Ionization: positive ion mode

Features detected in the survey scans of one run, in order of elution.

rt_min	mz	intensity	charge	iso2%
17.06	532.495	1.9e1	-	-
17.06	740.689	1.6e1	-	-
17.06	687.671	1.6e1	-	-
17.06	331.210	1.0e1	-	-
17.06	589.564	3.7e1	-	-
17.06	664.681	3.6e1	-	-
17.06	670.645	3.3e1	-	-
17.06	633.614	3.1e1	-	-
17.06	577.555	3.0e1	-	-
17.06	706.706	3.0e1	-	-
17.06	573.525	2.3e1	-	-
17.06	671.627	1.8e1	-	-
17.06	482.455	1.7e1	-	-
17.06	399.319	1.7e1	-	-
17.07	688.678	3.6e1	-	-
17.07	534.519	2.9e1	-	-
17.07	549.515	2.6e1	-	-
17.07	545.486	1.6e1	-	-
17.07	158.968	1.5e1	-	-
17.07	527.435	1.4e1	-	-
17.08	484.495	1.9e1	-	-
17.08	236.981	7.1e0	-	-
17.09	635.636	4.4e1	-	-
17.09	630.602	4.3e1	-	-
17.09	593.583	4.1e1	-	-
17.09	624.654	4.1e1	-	-
17.09	540.548	4.0e1	-	-
17.09	600.547	3.6e1	-	-
17.09	628.568	2.9e1	-	-
17.09	686.675	2.8e1	-	-
17.09	721.756	1.5e1	-	-
17.10	576.561	4.4e1	-	-
17.10	562.541	3.9e1	-	-
17.10	619.604	3.6e1	-	-
17.10	419.321	2.5e1	-	-
17.10	441.307	2.3e1	-	-
17.10	521.485	2.2e1	-	-
17.10	766.544	2.1e1	-	-
17.10	558.513	2.1e1	-	-
17.10	680.484	1.9e1	-	-
17.10	706.500	1.1e1	-	-
17.11	560.533	3.0e1	-	-
17.11	675.658	2.9e1	-	-
17.11	441.314	2.3e1	-	-
17.11	136.025	1.4e1	-	-
17.11	741.731	1.1e1	-	-
17.12	600.561	2.7e1	-	-
17.12	533.482	1.5e1	-	-
17.12	413.277	4.1e1	-	-
17.12	563.540	3.4e1	-	-
17.12	747.540	3.3e1	-	-
17.12	736.545	2.0e1	-	-
17.12	698.667	2.0e1	-	-
17.12	544.498	1.6e1	-	-
17.12	478.436	1.3e1	-	-
17.12	467.440	7.8e0	-	-
17.13	587.528	2.9e1	-	-
17.13	673.644	2.9e1	-	-
17.13	661.655	2.9e1	-	-
17.13	492.470	1.6e1	-	-
17.13	505.459	1.4e1	-	-
17.13	499.415	6.1e0	-	-
17.14	645.618	3.5e1	-	-
17.14	105.962	1.2e1	-	-
17.14	788.777	8.6e0	-	-
17.14	171.150	6.4e0	-	-
17.14	145.990	6.1e0	-	-
17.15	702.696	3.6e1	-	-
17.15	539.526	3.0e1	-	-
17.15	585.492	1.0e1	-	-
17.15	414.281	1.0e1	-	-
17.16	574.538	4.0e1	-	-
17.16	524.522	3.6e1	-	-
17.16	522.509	3.5e1	-	-
17.16	589.556	3.2e1	-	-
17.16	655.612	3.2e1	-	-
17.16	685.215	2.5e1	-	-
17.16	359.248	1.4e1	-	-
17.16	499.519	8.4e0	-	-
17.17	630.603	4.3e1	-	-
17.17	551.536	3.8e1	-	-
17.17	546.505	3.0e1	-	-
17.17	511.512	2.4e1	-	-
17.17	712.699	1.9e1	-	-
17.17	519.477	1.9e1	-	-
17.17	111.021	1.1e1	-	-
17.17	603.577	4.3e1	-	-
17.17	670.638	3.2e1	-	-
17.17	681.703	1.8e1	-	-
17.17	250.183	1.7e1	-	-
17.17	326.889	1.3e1	-	-
17.18	676.671	4.1e1	-	-
17.18	567.575	3.6e1	-	-
17.18	526.550	3.2e1	-	-
17.18	701.662	2.2e1	-	-
17.18	112.021	6.1e0	-	-
17.19	674.669	4.3e1	-	-
17.19	614.564	3.3e1	-	-
17.19	197.982	8.1e0	-	-
17.20	540.556	4.0e1	-	-
17.20	226.961	2.9e1	-	-
17.20	526.435	2.6e1	-	-
17.20	651.682	2.3e1	-	-
17.20	724.675	2.0e1	-	-
17.20	301.171	8.1e0	-	-
17.21	688.681	3.9e1	-	-
17.21	704.707	3.3e1	-	-
17.21	691.703	2.8e1	-	-
17.21	422.382	1.4e1	-	-
17.21	124.089	8.1e0	-	-
17.22	591.569	4.4e1	-	-
17.22	579.576	3.5e1	-	-
17.22	517.450	1.7e1	-	-
17.22	547.487	1.5e1	-	-
17.22	479.439	1.4e1	-	-
17.22	475.395	5.1e0	-	-
17.23	534.508	3.7e1	-	-
17.23	510.506	3.4e1	-	-
17.23	665.661	3.0e1	-	-
17.23	696.670	2.9e1	-	-
17.23	466.434	1.8e1	-	-
17.23	548.525	4.4e1	-	-
17.23	617.589	3.6e1	-	-
17.23	399.319	2.9e1	-	-
17.23	158.974	2.4e1	-	-
17.23	700.698	2.1e1	-	-
17.23	693.702	1.9e1	-	-
17.23	652.574	1.6e1	-	-
17.24	626.563	2.7e1	-	-
17.24	523.507	2.6e1	-	-
17.24	259.157	1.6e1	-	-
17.24	477.413	1.5e1	-	-
17.24	493.454	1.2e1	-	-
17.25	577.549	3.9e1	-	-
17.25	677.654	2.5e1	-	-
17.25	714.696	2.4e1	-	-
17.25	657.613	2.4e1	-	-
17.25	525.536	2.0e1	-	-
17.25	529.439	1.1e1	-	-
17.25	725.700	8.1e0	-	-
17.26	603.563	4.2e1	-	-
17.26	652.680	3.9e1	-	-
17.26	628.586	3.4e1	-	-
17.26	698.648	2.6e1	-	-
17.26	507.471	2.0e1	-	-
17.27	609.621	4.1e1	-	-
17.27	579.566	3.6e1	-	-
17.27	551.541	3.5e1	-	-
17.27	615.565	3.0e1	-	-
17.27	506.481	1.8e1	-	-
17.27	495.473	1.7e1	-	-
17.27	513.522	1.5e1	-	-
17.28	724.692	2.6e1	-	-
17.28	558.505	1.8e1	-	-
17.28	621.625	3.9e1	-	-
17.28	540.565	3.6e1	-	-
17.28	443.346	3.4e1	-	-
17.28	525.527	2.3e1	-	-
17.28	531.390	2.1e1	-	-
17.29	577.566	4.4e1	-	-
17.29	574.535	4.0e1	-	-
17.29	537.523	2.8e1	-	-
17.29	559.494	2.1e1	-	-
17.29	452.412	9.1e0	-	-
17.30	605.575	4.3e1	-	-
17.30	678.698	4.3e1	-	-
17.30	633.624	3.8e1	-	-
17.30	665.688	3.3e1	-	-
17.30	601.549	3.3e1	-	-
17.30	699.678	2.2e1	-	-
17.30	491.431	1.4e1	-	-
17.30	147.943	1.2e1	-	-
17.30	764.726	1.1e1	-	-
17.31	588.555	4.3e1	-	-
17.31	708.730	2.5e1	-	-
17.32	676.687	3.9e1	-	-
17.32	682.651	3.5e1	-	-
17.32	339.361	2.8e1	-	-
17.32	747.726	1.5e1	-	-
17.33	642.592	3.4e1	-	-
17.33	229.149	2.3e1	-	-
17.33	598.641	2.1e1	-	-
17.33	673.666	2.1e1	-	-
17.33	149.937	9.1e0	-	-
17.34	537.532	2.5e1	-	-
17.34	158.971	2.5e1	-	-
17.34	746.750	2.2e1	-	-
17.34	715.681	1.2e1	-	-
17.34	112.115	9.1e0	-	-
17.34	538.532	4.3e1	-	-
17.34	686.668	3.1e1	-	-
17.34	684.643	2.5e1	-	-
17.34	512.541	2.2e1	-	-
17.34	509.498	1.4e1	-	-
17.34	479.456	9.1e0	-	-
17.35	645.618	3.7e1	-	-
17.35	510.500	3.1e1	-	-
17.35	553.557	2.9e1	-	-
17.35	129.993	2.3e1	-	-
17.35	750.527	1.7e1	-	-
17.36	603.556	3.6e1	-	-
17.36	672.648	3.5e1	-	-
17.36	265.971	3.2e1	-	-
17.36	587.529	3.0e1	-	-
17.36	570.472	2.8e1	-	-
17.36	570.587	2.4e1	-	-
17.36	521.487	2.0e1	-	-
17.36	585.509	1.9e1	-	-
17.36	701.650	1.7e1	-	-
17.36	105.963	1.4e1	-	-
17.36	136.029	1.4e1	-	-
17.37	565.565	3.5e1	-	-
17.37	649.659	3.4e1	-	-
17.37	670.644	2.8e1	-	-
17.37	498.512	2.0e1	-	-
17.37	111.023	1.3e1	-	-
17.37	495.481	1.2e1	-	-
17.38	663.667	3.2e1	-	-
17.38	339.361	2.8e1	-	-
17.38	546.507	2.7e1	-	-
17.38	226.961	2.2e1	-	-
17.38	129.997	1.8e1	-	-
17.38	619.472	1.5e1	-	-
17.38	729.716	1.2e1	-	-
17.39	567.563	3.7e1	-	-
17.39	714.693	3.1e1	-	-
17.39	668.627	3.0e1	-	-
17.39	615.580	3.0e1	-	-
17.39	496.471	3.0e1	-	-
17.39	545.494	2.2e1	-	-
17.39	584.494	1.3e1	-	-
17.39	470.473	1.1e1	-	-
17.39	704.694	4.4e1	-	-
17.39	605.577	4.4e1	-	-
17.39	549.513	3.1e1	-	-
17.40	579.569	4.2e1	-	-
17.40	688.665	3.9e1	-	-
17.40	674.668	3.9e1	-	-
17.40	628.582	3.8e1	-	-
17.40	551.545	3.4e1	-	-
17.40	617.573	2.8e1	-	-
17.40	730.707	2.3e1	-	-
17.40	518.475	1.8e1	-	-
17.41	609.617	3.9e1	-	-
17.41	571.600	1.0e1	-	-
17.42	129.993	1.9e1	-	-
17.42	528.551	1.8e1	-	-
17.42	556.599	1.7e1	-	-
17.42	697.661	1.5e1	-	-
17.42	484.502	1.4e1	-	-
17.42	829.773	7.1e0	-	-
17.43	630.599	4.1e1	-	-
17.43	526.547	4.0e1	-	-
17.43	686.639	2.6e1	-	-
17.43	698.657	2.6e1	-	-
17.43	713.661	1.3e1	-	-
17.43	514.537	1.1e1	-	-
17.44	569.590	2.7e1	-	-
17.44	555.583	2.1e1	-	-
17.44	780.740	9.1e0	-	-
17.45	629.578	3.7e1	-	-
17.45	690.701	3.6e1	-	-
17.45	600.547	3.5e1	-	-
17.45	217.113	2.1e1	-	-
17.45	631.592	3.5e1	-	-
17.45	637.628	3.3e1	-	-
17.45	265.968	3.2e1	-	-
17.45	539.540	3.0e1	-	-
17.45	583.603	2.1e1	-	-
17.45	466.439	1.4e1	-	-
17.46	522.511	3.3e1	-	-
17.46	534.511	3.3e1	-	-
17.46	702.705	2.7e1	-	-
17.46	531.437	2.7e1	-	-
17.46	687.657	2.2e1	-	-
17.46	229.145	1.6e1	-	-
17.46	480.463	1.5e1	-	-
17.47	589.552	3.2e1	-	-
17.47	570.492	2.5e1	-	-
17.47	399.314	2.0e1	-	-
17.48	548.522	4.0e1	-	-
17.48	599.532	2.3e1	-	-
17.48	597.516	2.0e1	-	-
17.48	525.522	1.7e1	-	-
17.48	738.705	1.5e1	-	-
17.48	529.433	1.3e1	-	-
17.49	563.530	3.5e1	-	-
17.49	561.531	2.9e1	-	-
17.49	717.699	2.3e1	-	-
17.49	742.705	1.9e1	-	-
17.49	654.699	1.7e1	-	-
17.49	735.683	9.0e0	-	-
17.50	673.632	2.7e1	-	-
17.50	537.524	2.5e1	-	-
17.50	746.719	2.2e1	-	-
17.50	627.558	1.7e1	-	-
17.50	259.162	1.1e1	-	-
17.50	173.082	9.6e0	-	-
17.50	545.488	1.8e1	-	-
17.50	748.714	1.5e1	-	-
17.50	519.482	1.5e1	-	-
17.51	605.590	4.3e1	-	-
17.51	652.694	3.6e1	-	-
17.51	591.560	3.5e1	-	-
17.51	615.567	3.0e1	-	-
17.51	215.136	2.3e1	-	-
17.51	523.511	2.1e1	-	-
17.51	544.500	2.1e1	-	-
17.51	482.474	1.9e1	-	-
17.51	326.890	1.4e1	-	-
17.52	692.719	3.2e1	-	-
17.52	523.495	2.3e1	-	-
17.52	129.995	2.1e1	-	-
17.52	482.485	1.3e1	-	-
17.53	647.643	3.6e1	-	-
17.53	514.540	1.6e1	-	-
17.54	466.431	1.1e1	-	-
17.54	111.021	9.1e0	-	-
17.55	226.967	3.7e1	-	-
17.55	635.631	3.4e1	-	-
17.55	642.606	3.1e1	-	-
17.55	617.582	2.8e1	-	-
17.55	539.537	2.7e1	-	-
17.55	667.603	2.7e1	-	-
17.55	511.511	1.7e1	-	-
17.55	518.484	1.6e1	-	-
17.55	745.710	1.4e1	-	-
17.55	682.667	3.4e1	-	-
17.55	524.531	3.4e1	-	-
17.55	637.652	2.9e1	-	-
17.55	584.629	2.0e1	-	-
17.55	572.536	1.9e1	-	-
17.55	497.487	1.2e1	-	-
17.56	536.518	3.9e1	-	-
17.56	656.627	3.2e1	-	-
17.56	548.522	3.2e1	-	-
17.56	613.577	3.0e1	-	-
17.56	589.546	2.8e1	-	-
17.57	623.642	4.0e1	-	-
17.57	540.557	4.0e1	-	-
17.57	704.714	3.0e1	-	-
17.57	721.763	1.1e1	-	-
17.57	130.164	8.4e0	-	-
17.58	182.197	4.3e1	-	-
17.58	496.503	1.8e1	-	-
17.58	124.093	1.5e1	-	-
17.59	540.567	3.8e1	-	-
17.59	554.561	3.2e1	-	-
17.59	492.462	1.8e1	-	-
17.60	701.696	1.6e1	-	-
17.61	694.687	4.0e1	-	-
17.61	700.669	3.2e1	-	-
17.61	145.991	1.8e1	-	-
17.61	555.459	1.6e1	-	-
17.61	273.174	3.6e1	-	-
17.61	728.708	2.4e1	-	-
17.61	511.507	1.5e1	-	-
17.61	745.742	1.5e1	-	-
17.61	141.141	1.1e1	-	-
17.62	684.650	3.2e1	-	-
17.62	601.561	2.5e1	-	-
17.62	597.630	2.3e1	-	-
17.63	602.573	4.2e1	-	-
17.63	593.594	3.8e1	-	-
17.63	802.797	3.1e1	-	-
17.63	462.864	1.7e1	-	-
17.63	102.093	1.6e1	-	-
17.63	796.775	1.2e1	-	-
17.64	413.280	3.2e1	-	-
17.64	659.628	2.9e1	-	-
17.64	705.694	2.9e1	-	-
17.65	770.860	3.9e1	-	-
17.65	838.844	3.6e1	-	-
17.65	537.926	2.6e1	-	-
17.66	526.539	3.6e1	-	-
17.66	587.536	3.4e1	-	-
17.66	600.553	3.0e1	-	-
17.66	694.700	4.3e1	-	-
17.66	647.616	3.9e1	-	-
17.66	633.620	3.2e1	-	-
17.66	548.530	3.2e1	-	-
17.66	533.486	1.9e1	-	-
17.66	625.558	1.9e1	-	-
17.66	530.481	1.3e1	-	-
17.67	573.517	3.7e1	-	-
17.67	609.622	3.7e1	-	-
17.67	686.655	3.5e1	-	-
17.67	401.949	3.3e1	-	-
17.67	711.660	2.3e1	-	-
17.68	745.681	1.6e1	-	-
17.69	469.930	4.4e1	-	-
17.69	538.549	3.7e1	-	-
17.69	693.721	2.8e1	-	-
17.69	726.672	1.6e1	-	-
17.69	301.172	1.2e1	-	-
17.69	170.106	1.1e1	-	-
17.70	338.350	4.4e1	-	-
17.70	609.478	4.1e1	-	-
17.70	643.589	3.9e1	-	-
17.70	628.585	3.7e1	-	-
